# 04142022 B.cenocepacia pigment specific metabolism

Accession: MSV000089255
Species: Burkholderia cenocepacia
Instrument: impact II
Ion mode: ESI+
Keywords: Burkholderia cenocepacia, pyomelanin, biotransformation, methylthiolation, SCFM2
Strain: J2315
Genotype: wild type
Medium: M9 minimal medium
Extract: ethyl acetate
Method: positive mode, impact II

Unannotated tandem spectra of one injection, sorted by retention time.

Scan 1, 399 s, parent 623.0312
m/z 269.9362;134 289.9421;150 290.9281;115 331.9550;258 351.9594;173 393.9709;376 413.9756;226 415.9733;240 455.9877;320 475.9945;274 477.9893;432 540.0052;776 558.0188;327 623.0312;999.

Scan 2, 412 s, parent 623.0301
m/z 125.9916;113 269.9362;131 289.9439;145 331.9555;240 351.9618;176 393.9708;400 413.9780;265 415.9730;202 455.9885;301 475.9935;327 477.9895;513 540.0067;781 558.0172;294 623.0321;999.

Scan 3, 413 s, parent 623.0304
m/z 289.9428;136 290.9276;111 331.9538;266 351.9595;169 353.9557;109 393.9713;292 413.9774;247 415.9725;206 455.9865;279 475.9951;307 477.9893;373 540.0065;692 558.0189;248 623.0313;999.

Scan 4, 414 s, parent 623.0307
m/z 125.9908;167 269.9376;152 289.9436;167 331.9543;370 351.9601;210 393.9710;557 413.9768;320 415.9729;245 455.9876;372 475.9948;411 477.9897;501 540.0076;852 558.0172;336 623.0315;999.

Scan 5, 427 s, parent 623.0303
m/z 125.9911;99 289.9427;139 290.9272;113 331.9539;243 351.9597;183 393.9700;422 413.9771;247 415.9709;164 455.9877;250 475.9940;278 477.9895;446 540.0060;813 558.0161;278 623.0308;999.

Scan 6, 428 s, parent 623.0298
m/z 269.9366;106 289.9434;163 331.9535;216 333.9507;118 351.9607;161 393.9705;396 413.9772;229 415.9727;172 455.9881;265 475.9941;367 477.9894;390 540.0062;795 558.0174;288 623.0318;999.

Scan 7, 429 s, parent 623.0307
m/z 269.9368;181 289.9430;203 331.9535;347 333.9505;140 351.9597;227 393.9703;535 413.9767;314 415.9730;253 455.9868;390 475.9945;368 477.9900;498 540.0071;929 558.0170;380 623.0319;999.

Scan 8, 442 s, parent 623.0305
m/z 269.9368;114 289.9430;205 290.9286;124 331.9540;298 351.9609;183 393.9705;438 413.9773;221 415.9726;259 455.9884;315 475.9946;334 477.9889;473 540.0073;841 558.0195;280 623.0309;999.

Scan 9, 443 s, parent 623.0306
m/z 269.9373;169 289.9428;305 291.9391;162 331.9541;340 351.9603;277 393.9711;574 413.9787;296 415.9716;311 455.9883;346 475.9943;433 477.9901;539 540.0074;964 558.0194;347 623.0317;999.

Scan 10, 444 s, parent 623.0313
m/z 125.9913;154 269.9376;196 289.9439;199 331.9544;376 351.9603;276 393.9707;575 413.9770;385 415.9737;277 455.9887;376 475.9961;378 477.9901;573 540.0070;929 558.0176;327 623.0316;999.

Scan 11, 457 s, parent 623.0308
m/z 125.9913;101 269.9363;138 289.9441;168 331.9545;234 351.9596;148 393.9702;392 413.9785;206 415.9721;192 455.9877;273 475.9951;299 477.9897;375 540.0068;692 558.0169;286 623.0309;999.

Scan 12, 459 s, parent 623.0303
m/z 125.9912;121 289.9429;149 331.9547;244 351.9586;153 393.9712;389 413.9769;263 415.9717;196 455.9886;259 457.9825;115 475.9944;357 477.9901;405 540.0067;794 558.0164;312 623.0307;999.

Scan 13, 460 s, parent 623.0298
m/z 125.9910;122 289.9443;167 331.9540;246 351.9597;174 393.9718;393 413.9767;261 415.9729;194 455.9874;285 475.9929;357 477.9903;482 540.0067;816 541.0087;116 558.0168;291 623.0322;999.

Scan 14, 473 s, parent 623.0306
m/z 269.9369;126 289.9428;164 290.9272;112 331.9543;289 351.9601;181 393.9720;362 413.9770;198 415.9718;229 455.9865;248 475.9928;265 477.9907;456 540.0071;772 558.0167;269 623.0323;999.

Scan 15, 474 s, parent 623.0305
m/z 269.9371;131 289.9431;186 290.9270;131 331.9534;260 351.9603;161 393.9710;387 413.9769;283 415.9728;224 455.9872;297 475.9938;308 477.9884;417 540.0062;775 558.0148;329 623.0309;999.

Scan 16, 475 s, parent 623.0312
m/z 269.9378;143 287.9487;115 289.9431;158 331.9533;268 351.9605;168 393.9697;440 413.9768;269 415.9713;258 455.9877;254 475.9939;368 477.9891;416 540.0068;773 558.0156;311 623.0305;999.

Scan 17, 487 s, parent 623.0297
m/z 125.9912;113 289.9435;148 291.9382;115 331.9542;345 351.9586;186 393.9702;360 413.9770;232 415.9714;242 455.9895;260 475.9939;333 477.9899;420 540.0055;871 558.0157;334 623.0313;999.

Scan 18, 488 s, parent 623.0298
m/z 269.9371;129 289.9436;170 290.9284;154 331.9536;259 351.9598;194 393.9705;454 413.9781;263 415.9736;231 455.9883;291 475.9938;392 477.9899;474 540.0068;830 558.0165;361 623.0319;999.

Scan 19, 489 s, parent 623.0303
m/z 125.9906;118 269.9372;128 289.9427;198 331.9537;276 351.9604;170 393.9708;392 413.9770;289 415.9726;234 455.9867;274 475.9933;275 477.9892;413 540.0076;734 558.0164;304 623.0308;999.

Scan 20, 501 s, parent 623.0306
m/z 125.9912;142 269.9371;152 289.9428;194 331.9536;253 351.9577;203 393.9704;423 413.9774;205 415.9735;183 455.9870;275 475.9952;374 477.9892;448 540.0062;770 558.0192;285 623.0312;999.

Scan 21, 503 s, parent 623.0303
m/z 269.9361;113 289.9427;151 290.9278;112 331.9533;225 351.9594;158 393.9703;348 413.9779;262 415.9734;185 455.9877;253 475.9928;320 477.9890;434 540.0072;759 558.0149;272 623.0302;999.

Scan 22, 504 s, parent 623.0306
m/z 269.9363;148 289.9431;109 290.9273;119 331.9537;299 351.9608;200 393.9707;419 413.9769;204 415.9727;190 455.9865;282 475.9934;295 477.9902;446 540.0067;796 558.0163;300 623.0321;999.

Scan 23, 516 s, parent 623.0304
m/z 125.9910;125 289.9434;126 290.9278;116 331.9548;237 351.9595;171 393.9701;378 413.9771;215 415.9711;189 455.9869;291 475.9931;278 477.9893;403 540.0062;851 558.0162;291 623.0314;999.

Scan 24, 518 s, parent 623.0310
m/z 269.9380;134 289.9433;176 291.9401;113 331.9549;299 351.9602;234 393.9705;382 413.9781;235 415.9735;215 455.9861;255 475.9944;380 477.9899;466 540.0079;773 558.0180;297 623.0323;999.

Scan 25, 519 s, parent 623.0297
m/z 125.9907;124 289.9415;198 290.9269;123 331.9523;221 351.9611;229 393.9709;397 413.9775;313 415.9729;245 455.9882;316 475.9948;309 477.9898;408 540.0069;853 558.0166;341 623.0314;999.

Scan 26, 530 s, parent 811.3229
m/z 409.1621;999 410.1649;204 411.1690;40 425.1538;303 426.1577;80.

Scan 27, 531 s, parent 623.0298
m/z 125.9906;123 269.9368;109 289.9436;141 331.9524;208 351.9598;179 393.9703;382 413.9760;217 415.9723;210 455.9882;244 475.9944;308 477.9904;374 540.0064;742 558.0170;300 623.0311;999.

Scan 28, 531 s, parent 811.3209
m/z 409.1622;999 410.1651;233 411.1692;34 425.1389;438 426.1468;126 427.1345;33.

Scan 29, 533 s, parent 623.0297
m/z 125.9910;148 289.9428;167 331.9527;241 351.9600;185 393.9713;372 409.1650;139 413.9780;260 415.9724;185 455.9884;188 475.9955;264 477.9911;486 540.0071;728 558.0159;274 623.0311;999.

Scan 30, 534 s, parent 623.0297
m/z 269.9358;144 289.9431;160 331.9548;237 351.9589;201 393.9716;412 409.1624;146 413.9769;287 415.9732;204 455.9865;279 475.9946;345 477.9895;440 540.0074;794 558.0170;299 623.0319;999.

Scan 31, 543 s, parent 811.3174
m/z 409.1617;999 410.1652;228 411.1684;31 425.1378;653 426.1417;138 427.1364;51.

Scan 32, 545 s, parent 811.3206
m/z 409.1618;999 410.1660;228 411.1682;37 425.1404;611 426.1451;130 427.1379;38.

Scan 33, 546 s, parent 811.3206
m/z 409.1617;999 410.1651;201 411.1703;34 425.1435;473 426.1456;114 427.1385;25.

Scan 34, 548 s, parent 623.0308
m/z 125.9915;124 155.0689;106 289.9443;164 331.9555;246 351.9604;155 393.9717;371 413.9779;236 415.9726;163 455.9868;246 475.9941;299 477.9898;435 540.0057;774 558.0171;252 623.0316;999.

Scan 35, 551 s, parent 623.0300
m/z 269.9360;149 289.9430;181 331.9539;194 351.9599;160 393.9714;340 409.1607;212 413.9770;234 415.9726;227 455.9872;280 475.9941;317 477.9885;475 540.0053;830 558.0176;310 623.0311;999.

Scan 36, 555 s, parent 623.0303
m/z 269.9362;110 289.9412;131 331.9535;240 351.9600;180 393.9696;424 409.1608;254 413.9752;227 415.9714;183 455.9873;326 475.9948;264 477.9901;444 540.0057;738 558.0177;278 623.0302;999.

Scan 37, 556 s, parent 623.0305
m/z 269.9378;108 289.9426;182 331.9536;256 351.9574;183 393.9703;356 409.1618;321 413.9779;225 415.9731;213 455.9888;268 475.9935;360 477.9896;505 540.0056;729 558.0177;255 623.0316;999.

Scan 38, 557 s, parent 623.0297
m/z 269.9363;189 289.9422;208 331.9547;349 351.9596;186 393.9713;524 409.1620;274 413.9769;282 415.9734;288 455.9858;334 475.9945;409 477.9898;561 540.0062;999 558.0168;363 623.0304;958.

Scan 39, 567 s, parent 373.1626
m/z 119.0486;999 125.0701;127 208.1445;212 209.1281;488 218.1284;351 275.1762;290 292.2016;697 293.1832;201 302.1856;496.

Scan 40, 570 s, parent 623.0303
m/z 105.1019;136 125.9907;124 289.9436;162 331.9537;296 351.9598;208 393.9704;396 413.9770;316 415.9743;207 455.9872;290 475.9940;340 477.9887;430 540.0064;817 558.0168;255 623.0312;999.

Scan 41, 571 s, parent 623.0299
m/z 269.9375;111 289.9422;115 290.9269;113 331.9530;315 351.9608;198 393.9710;406 413.9785;235 415.9715;198 455.9871;243 475.9939;279 477.9892;437 540.0054;738 558.0178;269 623.0326;999.

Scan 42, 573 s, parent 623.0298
m/z 269.9376;125 289.9448;128 290.9276;110 331.9535;218 351.9589;186 393.9712;418 413.9765;227 415.9724;169 455.9875;275 475.9939;261 477.9900;427 540.0067;767 558.0165;237 623.0314;999.

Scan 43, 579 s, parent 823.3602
m/z 409.1621;103 437.1937;999 438.1967;221 453.1724;50.

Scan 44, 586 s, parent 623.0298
m/z 125.9910;115 269.9363;110 289.9417;125 331.9529;225 351.9585;155 393.9698;338 413.9766;197 415.9738;174 455.9875;218 475.9917;237 477.9890;353 540.0057;698 558.0161;253 623.0315;999.

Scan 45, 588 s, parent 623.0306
m/z 269.9374;114 289.9424;162 291.9392;113 331.9536;285 351.9619;199 393.9713;413 413.9763;221 415.9735;182 455.9869;254 475.9943;284 477.9890;381 540.0066;869 558.0175;263 623.0319;999.

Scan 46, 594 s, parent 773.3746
m/z 83.0484;26 119.0488;59 175.0152;126 231.0775;77 267.1215;77 275.0690;53 331.1303;999 332.1334;150 333.1365;21 387.1929;947 388.1968;171 773.3763;43.

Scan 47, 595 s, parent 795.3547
m/z 407.1488;14 409.1724;999 410.1749;198 411.1801;26 453.1744;15 795.3588;106.

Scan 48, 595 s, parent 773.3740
m/z 83.0489;21 119.0490;58 175.0160;114 231.0776;73 267.1225;68 275.0681;67 331.1304;999 332.1348;170 333.1356;27 387.1930;904 388.1960;174 389.1978;21 773.3781;55.

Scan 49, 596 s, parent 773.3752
m/z 83.0484;29 119.0487;75 175.0151;134 231.0781;70 267.1240;53 275.0677;73 331.1309;999 332.1342;149 387.1931;954 388.1964;160 773.3788;51.

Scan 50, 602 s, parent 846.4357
m/z 119.0850;999 120.0880;87 129.0546;47 135.0800;305 136.0838;37 147.0654;56 281.1386;129 415.2114;506 416.2147;114 432.2371;230 433.2411;31 437.1931;788.

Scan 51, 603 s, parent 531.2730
m/z 83.0482;15 85.0288;14 91.0537;28 111.0437;19 119.0850;999 120.0883;101 129.0534;18 133.0643;129 134.0683;16 135.0799;34 263.1274;42 397.1983;25 531.2724;81.

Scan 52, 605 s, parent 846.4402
m/z 107.0855;22 119.0851;999 120.0890;93 129.0539;56 135.0800;334 136.0830;42 147.0650;41 281.1391;100 415.2117;505 416.2140;109 432.2381;234 433.2417;60 437.1937;793 438.1972;26.

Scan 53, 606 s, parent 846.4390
m/z 119.0851;999 120.0884;96 129.0542;49 135.0799;368 136.0834;35 147.0647;65 233.0745;21 281.1386;98 415.2115;548 416.2137;129 432.2382;219 433.2414;58 437.1932;778.

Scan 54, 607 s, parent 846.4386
m/z 119.0850;999 120.0887;96 129.0542;54 135.0802;315 136.0836;35 147.0640;52 281.1384;121 415.2108;503 416.2147;93 432.2375;200 433.2410;61 437.1935;699.

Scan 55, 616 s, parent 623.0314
m/z 125.9907;121 269.9370;160 289.9435;202 331.9536;278 351.9611;233 393.9706;492 413.9784;331 415.9724;211 455.9864;305 475.9950;403 477.9900;473 540.0070;846 558.0168;298 623.0314;999.

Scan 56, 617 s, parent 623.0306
m/z 125.9917;127 269.9374;133 289.9430;172 331.9535;299 351.9603;169 393.9706;468 413.9778;265 415.9749;249 455.9868;355 475.9943;304 477.9898;505 540.0071;844 558.0182;328 623.0323;999.

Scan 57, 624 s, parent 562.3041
m/z 80.0533;43 89.0594;145 102.0669;47 105.0692;379 106.0740;41 121.0640;168 124.0805;42 133.0858;168 177.1121;107 221.1381;84 243.1505;40 562.3033;999.

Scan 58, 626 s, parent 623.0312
m/z 125.9907;126 289.9425;161 331.9546;211 351.9598;170 353.9548;132 393.9706;394 413.9765;300 415.9709;135 455.9874;295 475.9928;275 477.9908;444 540.0066;772 558.0170;320 623.0319;999.

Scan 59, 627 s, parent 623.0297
m/z 269.9372;117 289.9427;149 291.9376;114 331.9550;322 351.9597;170 393.9698;378 413.9769;206 415.9728;180 455.9880;230 475.9948;296 477.9893;342 540.0059;749 558.0175;245 623.0309;999.

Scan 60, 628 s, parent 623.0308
m/z 289.9423;128 290.9283;109 331.9544;257 351.9601;167 353.9560;114 393.9704;417 413.9771;188 415.9721;153 455.9868;253 475.9940;232 477.9904;376 540.0059;727 558.0163;304 623.0309;999.

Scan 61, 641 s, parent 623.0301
m/z 269.9370;117 289.9425;140 290.9272;106 331.9534;220 351.9610;146 393.9711;457 413.9781;234 415.9728;272 455.9882;274 475.9945;329 477.9892;494 540.0072;816 558.0170;345 623.0325;999.

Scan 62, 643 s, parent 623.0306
m/z 125.9912;120 269.9373;123 289.9438;162 331.9539;241 351.9619;167 393.9716;463 413.9790;325 415.9733;247 455.9875;269 475.9949;323 477.9890;474 540.0056;769 558.0167;310 623.0319;999.

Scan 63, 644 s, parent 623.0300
m/z 125.9910;100 269.9385;98 289.9437;153 331.9540;258 351.9618;205 393.9708;355 413.9768;238 415.9741;214 455.9871;315 475.9950;335 477.9888;407 540.0060;728 558.0176;284 623.0315;999.

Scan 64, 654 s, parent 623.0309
m/z 281.1001;197 289.9432;212 331.9537;242 351.9611;184 367.1375;123 393.9704;481 413.9759;276 415.9728;245 455.9869;284 475.9934;359 477.9892;390 540.0069;820 558.0179;326 623.0312;999.

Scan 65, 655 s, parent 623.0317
m/z 281.0997;181 290.9272;130 331.9538;236 351.9607;164 367.1370;177 393.9698;417 413.9770;233 415.9724;215 455.9868;339 475.9937;324 477.9900;407 540.0067;774 558.0175;270 623.0316;999.

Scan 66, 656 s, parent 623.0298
m/z 269.9361;152 281.0995;255 289.9428;224 331.9535;241 367.1372;194 393.9721;401 413.9764;230 415.9730;176 455.9878;304 475.9931;281 477.9900;390 540.0054;754 558.0178;277 623.0320;999.

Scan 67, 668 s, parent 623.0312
m/z 281.0994;305 289.9423;208 331.9546;331 351.9612;240 367.1363;194 393.9706;504 413.9763;368 415.9736;259 455.9867;327 475.9950;359 477.9887;631 540.0054;926 558.0180;273 623.0323;999.

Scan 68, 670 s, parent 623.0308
m/z 289.9424;168 290.9268;99 329.9593;98 331.9537;228 351.9611;192 393.9709;344 413.9774;262 415.9725;230 455.9888;251 475.9935;281 477.9896;409 540.0059;656 558.0169;277 623.0308;999.

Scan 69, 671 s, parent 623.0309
m/z 269.9369;138 289.9422;185 290.9286;106 331.9535;237 351.9606;147 393.9702;367 413.9810;266 415.9734;248 455.9888;350 475.9953;348 477.9894;402 540.0070;763 558.0181;309 623.0309;999.

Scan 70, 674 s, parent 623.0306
m/z 269.9364;131 289.9423;116 331.9536;256 351.9601;183 393.9709;333 413.9783;233 415.9718;245 455.9868;313 475.9948;314 477.9902;478 540.0068;831 558.0162;324 621.4165;135 623.0306;999.

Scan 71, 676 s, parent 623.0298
m/z 289.9417;150 331.9548;230 351.9592;142 393.9711;371 413.9781;208 415.9735;220 455.9873;266 475.9955;268 477.9907;458 540.0078;742 541.0102;128 558.0176;295 621.4196;197 623.0319;999.

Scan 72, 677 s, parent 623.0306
m/z 289.9426;177 291.9376;128 331.9539;295 351.9590;180 393.9710;402 413.9762;263 415.9726;221 455.9889;253 475.9940;334 477.9904;444 540.0070;790 558.0179;328 621.4193;140 623.0316;999.

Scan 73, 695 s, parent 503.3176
m/z 89.0602;54 445.3140;186 503.3177;999.

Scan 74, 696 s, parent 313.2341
m/z 313.2346;999 313.2723;122.

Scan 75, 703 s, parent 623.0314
m/z 269.9377;149 289.9424;145 331.9545;178 351.9597;156 393.9703;418 413.9770;271 415.9719;249 455.9868;257 475.9942;315 477.9902;539 540.0070;936 558.0174;308 621.4180;205 623.0309;999.

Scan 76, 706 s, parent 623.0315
m/z 125.9916;142 269.9371;147 289.9430;166 331.9543;204 351.9598;197 393.9708;332 413.9771;230 415.9728;210 455.9875;293 475.9947;273 477.9898;443 540.0070;695 558.0173;252 623.0317;999.

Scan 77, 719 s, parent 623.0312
m/z 269.9367;154 289.9442;155 331.9534;296 333.9502;112 351.9598;185 393.9706;453 413.9777;273 415.9715;217 455.9896;249 475.9933;312 477.9885;380 540.0056;927 558.0155;304 623.0323;999.

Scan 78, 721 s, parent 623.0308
m/z 105.0698;223 289.9429;149 331.9542;252 351.9586;159 393.9712;380 413.9778;251 415.9749;138 455.9867;270 475.9954;304 477.9898;411 540.0060;732 541.0100;134 558.0168;328 623.0317;999.

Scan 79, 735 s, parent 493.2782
m/z 89.0603;64 105.0699;999 106.0729;114 133.0861;36.

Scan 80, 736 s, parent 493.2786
m/z 89.0591;37 105.0695;999 106.0735;93.

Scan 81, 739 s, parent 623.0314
m/z 105.0694;283 269.9358;130 289.9431;200 331.9534;219 351.9614;149 393.9688;354 413.9759;253 415.9725;171 455.9883;279 475.9953;305 477.9896;412 540.0060;745 558.0156;259 623.0304;999.

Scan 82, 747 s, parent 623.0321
m/z 289.9438;151 290.9288;116 301.1403;252 331.9541;263 351.9597;189 393.9714;414 413.9763;217 415.9735;210 455.9874;297 475.9927;330 477.9892;407 540.0051;785 558.0174;272 623.0314;999.

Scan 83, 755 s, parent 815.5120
m/z 353.3052;29 494.3224;36 815.5099;999.

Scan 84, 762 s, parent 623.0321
m/z 125.9915;137 289.9442;173 301.1404;122 331.9545;202 351.9577;162 393.9705;376 413.9786;162 415.9727;151 455.9890;261 475.9940;236 477.9896;484 540.0062;682 558.0175;241 623.0308;999.

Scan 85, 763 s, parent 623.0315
m/z 125.9912;133 269.9374;182 289.9442;198 331.9543;276 351.9607;223 393.9717;456 413.9778;283 415.9723;238 455.9872;233 475.9946;352 477.9902;551 540.0070;895 558.0164;302 623.0314;999.

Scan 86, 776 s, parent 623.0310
m/z 115.0864;156 269.9363;110 289.9426;131 331.9531;230 351.9590;191 393.9710;348 413.9760;223 415.9720;168 455.9882;291 475.9944;282 477.9902;336 540.0070;673 558.0170;313 623.0312;999.

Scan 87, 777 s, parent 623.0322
m/z 115.0867;184 269.9362;128 289.9433;226 331.9524;283 351.9609;192 393.9724;367 413.9769;298 415.9738;215 455.9868;277 475.9951;333 477.9904;404 540.0062;884 558.0157;338 623.0308;999.

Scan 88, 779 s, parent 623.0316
m/z 269.9370;142 289.9421;150 290.9273;150 331.9540;316 351.9585;166 393.9712;454 413.9788;323 415.9714;283 455.9871;353 475.9943;369 477.9883;549 540.0070;926 558.0152;277 623.0330;999.

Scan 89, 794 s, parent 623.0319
m/z 125.9912;131 269.9364;121 289.9438;122 331.9547;241 351.9609;163 393.9713;314 413.9768;210 415.9760;143 455.9858;240 475.9950;276 477.9897;408 540.0068;719 558.0182;224 623.0321;999.

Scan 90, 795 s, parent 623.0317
m/z 115.0865;159 125.9918;148 289.9442;160 331.9545;240 351.9613;147 393.9713;389 413.9767;306 415.9731;141 455.9880;277 475.9955;285 477.9895;375 540.0054;748 558.0184;313 623.0316;999.

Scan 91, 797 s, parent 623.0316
m/z 115.0862;176 289.9421;147 291.9392;117 331.9542;254 351.9609;177 393.9709;424 413.9767;225 415.9728;250 455.9879;239 475.9932;315 477.9898;397 540.0067;703 558.0152;331 623.0309;999.
